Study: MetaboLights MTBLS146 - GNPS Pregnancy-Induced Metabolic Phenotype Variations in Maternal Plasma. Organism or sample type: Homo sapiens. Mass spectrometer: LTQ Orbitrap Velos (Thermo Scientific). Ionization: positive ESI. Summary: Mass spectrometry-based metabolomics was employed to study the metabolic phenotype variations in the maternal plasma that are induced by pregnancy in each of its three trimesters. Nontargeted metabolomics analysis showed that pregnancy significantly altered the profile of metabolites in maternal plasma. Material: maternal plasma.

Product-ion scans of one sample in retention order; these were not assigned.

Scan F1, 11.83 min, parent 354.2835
strong (>30%): 103.131 175.127
medium (5-30%): 337.233

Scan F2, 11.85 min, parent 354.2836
strong (>30%): 103.109 175.083
medium (5-30%): 337.232

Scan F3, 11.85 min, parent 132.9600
strong (>30%): 88.968 100.976
medium (5-30%): 105.073
weak (<5%): 86.094 89.993 91.090 119.044

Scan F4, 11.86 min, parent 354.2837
strong (>30%): 103.092 175.095
medium (5-30%): 337.358

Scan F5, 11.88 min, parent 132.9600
strong (>30%): 89.032 101.013
medium (5-30%): 105.084
weak (<5%): 87.107 88.061 90.002 102.034

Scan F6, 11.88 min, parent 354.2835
strong (>30%): 103.088 175.134
medium (5-30%): 337.345

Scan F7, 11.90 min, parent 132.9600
strong (>30%): 89.019 101.007
medium (5-30%): 105.086
weak (<5%): 87.119 90.037 119.030

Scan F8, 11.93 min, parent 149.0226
strong (>30%): 117.020 121.097
medium (5-30%): 107.124 118.963 131.151 133.916
weak (<5%): 130.033

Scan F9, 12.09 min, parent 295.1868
strong (>30%): 183.091 232.904 277.307
medium (5-30%): 251.090 252.169 259.243 263.266 264.310 265.171 267.199
weak (<5%): 171.196 218.996 223.190 234.008 237.277 249.095 250.241 253.156 262.267 266.298 276.313 278.209

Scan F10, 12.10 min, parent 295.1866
strong (>30%): 183.105 232.911 263.302 277.305
medium (5-30%): 249.220 251.117 252.228 253.277 254.316 262.214 264.212 265.251 267.206 280.338
weak (<5%): 169.212 179.168 211.241 218.839 221.265 239.195 276.320 278.269

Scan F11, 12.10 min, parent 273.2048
strong (>30%): 143.060 161.061
medium (5-30%): 129.139 215.221 228.138 229.154 230.185 241.180
weak (<5%): 111.057 216.209 227.170 231.222 242.116 243.187 255.147

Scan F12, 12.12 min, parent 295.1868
strong (>30%): 183.121 232.892
medium (5-30%): 249.262 250.269 251.145 252.158 259.210 265.207 267.196 280.327
weak (<5%): 157.148 169.143 185.183 199.243 223.148 234.018 235.180 238.228 247.311 253.173 254.204 276.741

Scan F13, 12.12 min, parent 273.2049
strong (>30%): 143.097 161.077
medium (5-30%): 129.077 241.164
weak (<5%): 111.141 215.172 227.223 229.191 230.165 231.249 242.046

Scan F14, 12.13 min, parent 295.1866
strong (>30%): 183.069 232.903 263.292 277.308
medium (5-30%): 237.246 251.168 254.260 264.297 265.198 267.326 279.348
weak (<5%): 197.058 218.982 234.035 235.068 249.224 252.286 253.170 278.070 280.280 281.350 286.827

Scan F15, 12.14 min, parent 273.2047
strong (>30%): 143.062 161.054
medium (5-30%): 129.118 241.174
weak (<5%): 111.058 215.166 216.176 217.228 227.132 228.193 230.242 255.314

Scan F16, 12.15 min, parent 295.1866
strong (>30%): 183.077 232.899 263.180
medium (5-30%): 233.938 238.291 251.073 252.105 253.127 259.213 264.198 265.134 266.238 267.294
weak (<5%): 151.086 171.140 197.177 219.040 221.224 225.208 227.216 250.192 278.286

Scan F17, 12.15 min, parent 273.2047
strong (>30%): 143.034 161.042
medium (5-30%): 129.139 241.149
weak (<5%): 111.043 215.207 216.116 227.155 228.182 229.102 230.137 255.313

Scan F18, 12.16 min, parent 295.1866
strong (>30%): 183.058 232.875 263.270 277.233
medium (5-30%): 219.044 233.803 237.237 238.287 251.144 262.280 265.238 267.314
weak (<5%): 161.114 185.193 210.971 249.289 252.263 253.225 258.769 276.308 278.312 280.221

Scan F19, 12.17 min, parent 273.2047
strong (>30%): 143.088 161.093
medium (5-30%): 129.144 228.170 229.255 241.158
weak (<5%): 111.112 162.039 215.234 216.230 227.265 230.161 231.293 255.316

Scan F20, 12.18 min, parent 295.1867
strong (>30%): 183.114 232.915 263.250 277.279
medium (5-30%): 234.033 237.223 238.219 251.062 264.188 265.113 266.219 267.225 280.233
weak (<5%): 165.166 173.198 225.260 239.126 249.264 250.182 252.296 253.268 286.847

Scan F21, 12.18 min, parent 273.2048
strong (>30%): 143.095 161.093
medium (5-30%): 129.115 228.208 241.240
weak (<5%): 215.192 216.223 217.199 227.180 229.159 230.179 231.198 243.056 255.288

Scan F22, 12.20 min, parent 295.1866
strong (>30%): 183.080 232.906 277.328
medium (5-30%): 234.021 238.282 245.275 251.181 252.268 253.248 258.968 263.279 264.223 265.155 267.291 280.326
weak (<5%): 171.209 221.161 223.158 254.267 262.287 266.322 279.244

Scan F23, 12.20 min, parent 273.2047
strong (>30%): 143.071 161.073
medium (5-30%): 129.042 228.162 241.225
weak (<5%): 111.135 215.146 216.228 227.128 229.177 230.220 231.286 243.110 245.272 264.000

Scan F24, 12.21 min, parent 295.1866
strong (>30%): 232.858
medium (5-30%): 183.034 233.859 251.145 252.263 263.312 264.216 265.146 267.150 277.249
weak (<5%): 218.988 236.256 237.296 238.129 249.166 250.268 253.280 254.258 262.230 280.286

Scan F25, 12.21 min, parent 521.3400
strong (>30%): 502.526 503.401
weak (<5%): 185.194 258.276 504.250

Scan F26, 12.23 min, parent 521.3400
strong (>30%): 502.527 503.353
weak (<5%): 185.179 504.251

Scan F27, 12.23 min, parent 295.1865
strong (>30%): 183.187 232.933
medium (5-30%): 233.923 251.161 252.275 263.318 264.274 265.150 267.260 277.335
weak (<5%): 218.979 223.150 239.154 249.288 253.245 266.194 280.283

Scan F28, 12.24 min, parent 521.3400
strong (>30%): 502.654 503.494
weak (<5%): 185.134

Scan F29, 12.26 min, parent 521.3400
strong (>30%): 503.483
medium (5-30%): 185.114
weak (<5%): 258.217 337.395 461.300

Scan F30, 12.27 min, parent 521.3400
strong (>30%): 502.459 503.233
weak (<5%): 185.188 504.181
